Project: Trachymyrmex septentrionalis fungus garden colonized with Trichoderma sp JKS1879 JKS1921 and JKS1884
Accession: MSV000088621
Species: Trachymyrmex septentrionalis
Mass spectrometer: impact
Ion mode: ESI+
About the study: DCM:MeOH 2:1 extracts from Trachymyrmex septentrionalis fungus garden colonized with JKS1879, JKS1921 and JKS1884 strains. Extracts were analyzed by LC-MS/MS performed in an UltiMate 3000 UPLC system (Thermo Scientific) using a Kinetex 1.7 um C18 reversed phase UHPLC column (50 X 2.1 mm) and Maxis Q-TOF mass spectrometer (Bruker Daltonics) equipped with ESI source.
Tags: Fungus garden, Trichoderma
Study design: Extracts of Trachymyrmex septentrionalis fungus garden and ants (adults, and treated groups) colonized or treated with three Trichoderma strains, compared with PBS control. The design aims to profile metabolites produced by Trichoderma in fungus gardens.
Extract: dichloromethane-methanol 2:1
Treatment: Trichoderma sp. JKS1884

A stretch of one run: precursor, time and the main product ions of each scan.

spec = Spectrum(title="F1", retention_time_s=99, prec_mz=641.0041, peak_list={118.989: 6, 331.219: 7, 477.996: 7, 518.003: 8, 582.001: 8, 602.022: 100, 603.031: 16, 604.037: 6, 637.970: 6, 641.002: 15})

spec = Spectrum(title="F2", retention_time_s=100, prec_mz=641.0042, peak_list={339.075: 4, 394.437: 4, 540.012: 7, 582.015: 7, 601.955: 5, 602.022: 100, 603.030: 10, 622.030: 5, 631.470: 4, 641.013: 10})

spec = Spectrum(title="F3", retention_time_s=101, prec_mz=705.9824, peak_list={322.995: 6, 450.088: 5, 466.217: 5, 479.090: 5, 602.020: 42, 602.994: 6, 644.009: 100, 645.000: 10, 685.985: 7, 705.984: 32})

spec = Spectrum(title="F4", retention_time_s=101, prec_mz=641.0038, peak_list={393.971: 13, 517.994: 11, 562.014: 8, 582.009: 15, 602.018: 100, 603.014: 20, 603.045: 12, 622.032: 8, 637.968: 7, 641.011: 9})

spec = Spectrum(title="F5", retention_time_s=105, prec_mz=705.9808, peak_list={582.020: 19, 602.022: 44, 603.033: 14, 622.033: 8, 643.941: 13, 644.009: 100, 645.010: 24, 677.999: 9, 685.968: 11, 705.983: 55})

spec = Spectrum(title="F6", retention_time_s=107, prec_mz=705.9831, peak_list={131.002: 8, 435.970: 6, 582.015: 10, 591.735: 6, 602.030: 26, 622.021: 13, 644.010: 100, 645.008: 11, 685.985: 9, 705.983: 46})

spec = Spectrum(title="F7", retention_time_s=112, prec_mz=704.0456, peak_list={518.004: 12, 582.024: 11, 602.025: 36, 603.032: 12, 643.942: 9, 644.009: 100, 645.025: 21, 657.965: 12, 665.959: 7, 685.982: 16})

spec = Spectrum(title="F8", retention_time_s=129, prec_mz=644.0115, peak_list={295.872: 7, 393.975: 15, 517.995: 7, 538.025: 7, 542.014: 13, 582.010: 8, 602.025: 100, 603.021: 7, 641.022: 7, 644.015: 86})

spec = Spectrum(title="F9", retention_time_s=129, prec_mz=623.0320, peak_list={393.971: 21, 413.976: 14, 415.972: 13, 455.986: 18, 475.994: 24, 477.988: 36, 540.005: 100, 541.008: 10, 558.017: 31, 623.032: 94})

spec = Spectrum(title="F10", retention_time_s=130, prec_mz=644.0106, peak_list={299.963: 9, 411.963: 11, 455.993: 9, 518.004: 19, 581.982: 8, 583.024: 10, 602.023: 91, 603.021: 25, 642.022: 8, 644.008: 100})

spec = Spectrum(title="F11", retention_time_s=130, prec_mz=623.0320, peak_list={393.970: 19, 413.977: 12, 415.972: 14, 455.987: 18, 475.993: 20, 477.989: 36, 540.006: 92, 541.010: 12, 558.016: 31, 623.032: 100})

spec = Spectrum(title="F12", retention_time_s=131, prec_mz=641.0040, peak_list={387.071: 6, 435.957: 6, 478.046: 7, 525.077: 6, 540.028: 7, 582.008: 8, 582.046: 11, 601.755: 7, 602.025: 100, 603.023: 17})

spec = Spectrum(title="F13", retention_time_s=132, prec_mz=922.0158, peak_list={225.111: 4, 263.120: 3, 320.073: 4, 604.054: 4, 614.878: 4, 636.023: 4, 644.012: 12, 711.854: 4, 789.989: 4, 922.016: 100})

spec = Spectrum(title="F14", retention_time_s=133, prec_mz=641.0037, peak_list={204.085: 7, 237.040: 6, 330.993: 7, 517.987: 7, 538.011: 7, 602.027: 100, 603.038: 25, 622.057: 10, 637.967: 7, 640.995: 25})

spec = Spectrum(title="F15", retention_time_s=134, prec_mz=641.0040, peak_list={269.972: 6, 311.113: 6, 321.002: 11, 474.926: 7, 518.014: 9, 540.006: 16, 582.030: 18, 601.942: 10, 602.025: 100, 603.023: 14})

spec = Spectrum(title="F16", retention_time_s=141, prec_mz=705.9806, peak_list={203.021: 8, 228.968: 6, 307.069: 6, 488.136: 6, 501.074: 7, 582.021: 8, 602.023: 27, 644.013: 100, 645.014: 14, 705.986: 30})

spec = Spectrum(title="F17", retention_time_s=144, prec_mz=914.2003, peak_list={291.157: 73, 292.161: 13, 293.145: 9, 293.176: 100, 294.173: 17, 295.079: 18, 295.187: 9, 644.012: 30, 645.005: 9, 836.147: 6})

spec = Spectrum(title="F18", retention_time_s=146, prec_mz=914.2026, peak_list={188.924: 7, 259.062: 8, 285.109: 9, 291.154: 45, 293.142: 7, 293.174: 100, 294.177: 18, 295.173: 8, 635.966: 9, 644.011: 41})

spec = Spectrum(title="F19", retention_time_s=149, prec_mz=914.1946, peak_list={118.980: 4, 140.059: 4, 291.158: 29, 293.171: 100, 294.176: 10, 295.073: 7, 295.177: 10, 301.063: 7, 622.020: 5, 644.008: 20})

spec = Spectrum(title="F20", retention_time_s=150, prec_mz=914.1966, peak_list={291.154: 19, 292.160: 4, 293.172: 100, 294.176: 8, 295.076: 8, 295.185: 3, 301.078: 3, 622.022: 4, 644.011: 42, 645.020: 6})

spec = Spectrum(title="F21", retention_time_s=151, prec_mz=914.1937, peak_list={279.095: 3, 291.159: 5, 293.171: 100, 293.757: 2, 294.128: 2, 294.175: 18, 295.078: 7, 296.074: 2, 644.014: 15, 645.006: 2})

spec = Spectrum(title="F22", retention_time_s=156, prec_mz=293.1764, peak_list={101.034: 6, 102.098: 49, 123.121: 18, 136.079: 6, 145.053: 54, 202.109: 100, 203.116: 8, 223.052: 7, 231.050: 6, 291.153: 6})

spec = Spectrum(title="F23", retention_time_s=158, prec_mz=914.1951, peak_list={216.972: 2, 275.161: 2, 291.160: 3, 291.199: 2, 293.171: 100, 294.172: 15, 295.028: 2, 295.169: 3, 644.013: 10, 645.011: 2})

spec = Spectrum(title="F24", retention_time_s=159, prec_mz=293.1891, peak_list={102.098: 31, 103.102: 6, 123.122: 17, 145.051: 14, 193.142: 9, 202.107: 100, 203.112: 12, 209.009: 4, 275.165: 7, 291.158: 9})

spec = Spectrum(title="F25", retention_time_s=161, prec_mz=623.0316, peak_list={331.953: 13, 393.970: 22, 413.977: 12, 415.972: 13, 455.986: 20, 475.992: 21, 477.989: 40, 540.005: 100, 558.016: 35, 623.033: 87})

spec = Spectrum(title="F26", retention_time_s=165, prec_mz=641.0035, peak_list={213.128: 10, 248.100: 8, 297.123: 7, 309.100: 6, 387.088: 6, 456.004: 6, 602.021: 100, 603.014: 21, 622.041: 6, 641.004: 9})

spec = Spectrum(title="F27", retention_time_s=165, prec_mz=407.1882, peak_list={140.072: 7, 152.037: 11, 165.073: 7, 220.103: 6, 267.175: 6, 349.182: 70, 350.191: 10, 360.250: 7, 392.275: 6, 407.188: 100})

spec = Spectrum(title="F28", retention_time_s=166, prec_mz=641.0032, peak_list={319.187: 9, 330.140: 9, 332.215: 10, 455.990: 18, 459.969: 10, 582.022: 12, 602.022: 100, 603.027: 16, 617.963: 9, 640.997: 13})

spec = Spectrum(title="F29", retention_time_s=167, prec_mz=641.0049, peak_list={168.069: 7, 213.126: 20, 392.147: 9, 407.097: 6, 540.011: 10, 541.993: 10, 562.005: 9, 582.017: 14, 602.027: 100, 603.030: 18})

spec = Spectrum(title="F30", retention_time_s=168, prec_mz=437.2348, peak_list={116.074: 5, 145.099: 2, 178.083: 2, 199.183: 7, 204.103: 2, 213.124: 41, 214.129: 2, 227.169: 1, 305.080: 1, 437.235: 100})

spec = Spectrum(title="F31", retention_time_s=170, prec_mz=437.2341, peak_list={116.076: 9, 147.048: 2, 164.041: 2, 199.182: 4, 213.098: 2, 213.125: 38, 214.125: 5, 227.174: 2, 238.072: 1, 437.235: 100})

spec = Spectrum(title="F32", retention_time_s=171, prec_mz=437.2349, peak_list={116.077: 2, 147.051: 1, 151.041: 1, 179.068: 1, 199.184: 1, 213.125: 22, 227.171: 1, 230.077: 1, 265.043: 1, 437.234: 100})

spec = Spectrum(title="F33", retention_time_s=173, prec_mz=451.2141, peak_list={99.060: 7, 145.059: 4, 152.041: 3, 177.034: 7, 178.017: 4, 375.155: 3, 393.143: 4, 393.212: 28, 394.220: 8, 451.215: 100})

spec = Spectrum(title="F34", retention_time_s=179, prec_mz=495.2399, peak_list={116.075: 6, 187.105: 4, 187.152: 4, 189.113: 4, 213.121: 15, 341.149: 4, 346.177: 5, 437.236: 23, 438.225: 4, 495.240: 100})

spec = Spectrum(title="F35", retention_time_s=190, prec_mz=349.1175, peak_list={185.118: 27, 186.121: 3, 202.111: 2, 212.071: 6, 239.056: 2, 240.066: 72, 241.073: 21, 242.076: 2, 321.125: 3, 349.117: 100})

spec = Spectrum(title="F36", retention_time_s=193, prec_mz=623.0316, peak_list={393.971: 20, 413.975: 12, 415.973: 11, 455.988: 16, 475.992: 21, 477.989: 34, 540.006: 88, 541.009: 11, 558.017: 31, 623.032: 100})

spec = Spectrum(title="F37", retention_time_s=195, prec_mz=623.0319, peak_list={393.970: 21, 413.976: 14, 415.971: 13, 455.987: 18, 475.993: 22, 477.988: 37, 540.005: 100, 541.007: 11, 558.017: 34, 623.032: 96})

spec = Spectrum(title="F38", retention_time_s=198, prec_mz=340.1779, peak_list={109.029: 65, 111.080: 63, 132.069: 94, 177.109: 61, 208.070: 58, 246.161: 70, 267.180: 65, 280.205: 69, 322.078: 60, 340.176: 100})

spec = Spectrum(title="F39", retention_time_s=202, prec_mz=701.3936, peak_list={120.087: 3, 201.131: 3, 213.123: 5, 263.076: 3, 347.173: 4, 415.137: 2, 514.231: 2, 515.227: 2, 644.024: 2, 701.395: 100})

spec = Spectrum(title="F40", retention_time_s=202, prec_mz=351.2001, peak_list={133.088: 6, 177.116: 6, 178.052: 24, 192.033: 7, 202.106: 4, 234.112: 100, 235.117: 9, 287.167: 5, 333.209: 4, 349.124: 6})

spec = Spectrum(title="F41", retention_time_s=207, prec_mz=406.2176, peak_list={133.088: 12, 166.079: 10, 187.081: 9, 216.124: 13, 217.156: 9, 277.155: 10, 339.227: 9, 403.219: 9, 403.705: 11, 406.214: 100})

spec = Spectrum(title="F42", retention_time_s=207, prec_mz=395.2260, peak_list={133.088: 82, 140.146: 32, 171.120: 27, 177.117: 100, 200.090: 35, 221.137: 28, 279.092: 25, 283.176: 29, 375.195: 26, 393.188: 58})

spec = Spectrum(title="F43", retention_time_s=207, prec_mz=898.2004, peak_list={190.057: 1, 275.050: 1, 277.177: 100, 278.181: 23, 279.119: 1, 279.177: 2, 306.053: 1, 644.010: 12, 645.029: 3, 646.012: 1})

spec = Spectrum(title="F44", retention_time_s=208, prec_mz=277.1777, peak_list={102.099: 6, 116.066: 5, 120.090: 6, 152.062: 5, 166.061: 6, 178.052: 13, 181.042: 4, 219.989: 5, 234.114: 16, 277.177: 100})

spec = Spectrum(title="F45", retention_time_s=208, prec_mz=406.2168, peak_list={145.105: 20, 159.130: 27, 177.111: 46, 213.125: 19, 247.095: 25, 277.167: 29, 277.190: 19, 299.171: 20, 389.180: 31, 406.215: 100})

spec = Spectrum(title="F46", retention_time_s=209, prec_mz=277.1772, peak_list={95.098: 6, 105.072: 6, 117.062: 6, 166.052: 16, 177.066: 7, 178.050: 29, 202.110: 14, 219.062: 6, 234.108: 9, 277.178: 100})

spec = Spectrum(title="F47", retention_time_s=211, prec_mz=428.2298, peak_list={100.995: 20, 106.033: 20, 163.076: 20, 171.076: 24, 231.098: 20, 295.098: 21, 381.035: 20, 395.413: 21, 409.165: 24, 428.230: 100})

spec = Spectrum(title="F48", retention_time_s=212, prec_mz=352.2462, peak_list={100.116: 15, 114.133: 100, 120.084: 8, 132.082: 15, 143.089: 11, 171.123: 8, 175.125: 16, 192.101: 21, 233.172: 11, 303.242: 7})

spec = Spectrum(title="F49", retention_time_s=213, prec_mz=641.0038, peak_list={156.940: 12, 171.064: 11, 175.054: 10, 181.049: 11, 220.043: 10, 281.133: 11, 335.247: 10, 385.158: 13, 602.020: 100, 622.044: 12})

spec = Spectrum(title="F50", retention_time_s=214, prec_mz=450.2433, peak_list={145.102: 8, 169.102: 8, 199.092: 8, 234.120: 9, 247.083: 10, 251.080: 11, 277.183: 10, 283.175: 8, 329.138: 10, 450.242: 100})

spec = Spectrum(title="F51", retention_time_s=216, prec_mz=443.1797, peak_list={121.064: 8, 164.035: 8, 177.055: 17, 202.110: 11, 213.081: 8, 247.093: 9, 259.072: 10, 284.093: 100, 285.095: 26, 441.230: 8})

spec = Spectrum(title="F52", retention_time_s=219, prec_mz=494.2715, peak_list={133.093: 9, 171.126: 10, 177.114: 9, 178.114: 8, 185.130: 14, 283.175: 13, 469.233: 8, 491.254: 14, 491.772: 13, 494.270: 100})

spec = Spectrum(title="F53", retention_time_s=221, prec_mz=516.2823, peak_list={131.077: 6, 133.091: 22, 166.095: 12, 173.141: 7, 175.097: 7, 177.116: 33, 283.176: 8, 513.292: 11, 513.790: 7, 516.286: 100})

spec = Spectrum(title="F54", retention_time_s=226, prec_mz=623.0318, peak_list={393.969: 23, 413.976: 14, 415.972: 15, 455.987: 18, 475.992: 24, 477.989: 43, 540.006: 100, 541.011: 13, 558.016: 33, 623.032: 95})

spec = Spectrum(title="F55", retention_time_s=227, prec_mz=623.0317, peak_list={331.954: 12, 393.970: 22, 413.977: 14, 415.972: 12, 455.988: 17, 475.992: 25, 477.988: 36, 540.007: 98, 558.018: 32, 623.033: 100})

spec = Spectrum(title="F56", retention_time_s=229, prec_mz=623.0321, peak_list={393.970: 22, 413.977: 15, 415.970: 16, 455.986: 21, 475.993: 24, 477.989: 40, 540.005: 100, 541.008: 12, 558.017: 33, 623.032: 100})

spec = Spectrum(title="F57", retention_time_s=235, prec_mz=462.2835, peak_list={105.073: 8, 133.104: 12, 137.103: 8, 145.104: 8, 161.132: 8, 191.137: 9, 201.126: 7, 203.145: 7, 217.134: 7, 462.286: 100})

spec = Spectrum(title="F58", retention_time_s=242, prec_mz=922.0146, peak_list={245.087: 8, 268.097: 9, 301.105: 11, 423.229: 7, 429.196: 9, 453.962: 7, 465.276: 7, 530.740: 8, 622.028: 8, 922.017: 100})

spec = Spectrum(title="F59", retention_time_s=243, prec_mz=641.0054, peak_list={129.066: 10, 302.026: 10, 339.231: 10, 365.197: 15, 366.136: 13, 562.016: 11, 571.175: 11, 575.276: 12, 602.023: 100, 603.011: 16})

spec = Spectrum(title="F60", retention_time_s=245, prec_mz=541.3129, peak_list={247.083: 4, 284.129: 4, 286.166: 7, 339.116: 5, 359.174: 4, 497.305: 4, 497.339: 4, 499.274: 5, 539.209: 5, 541.311: 100})
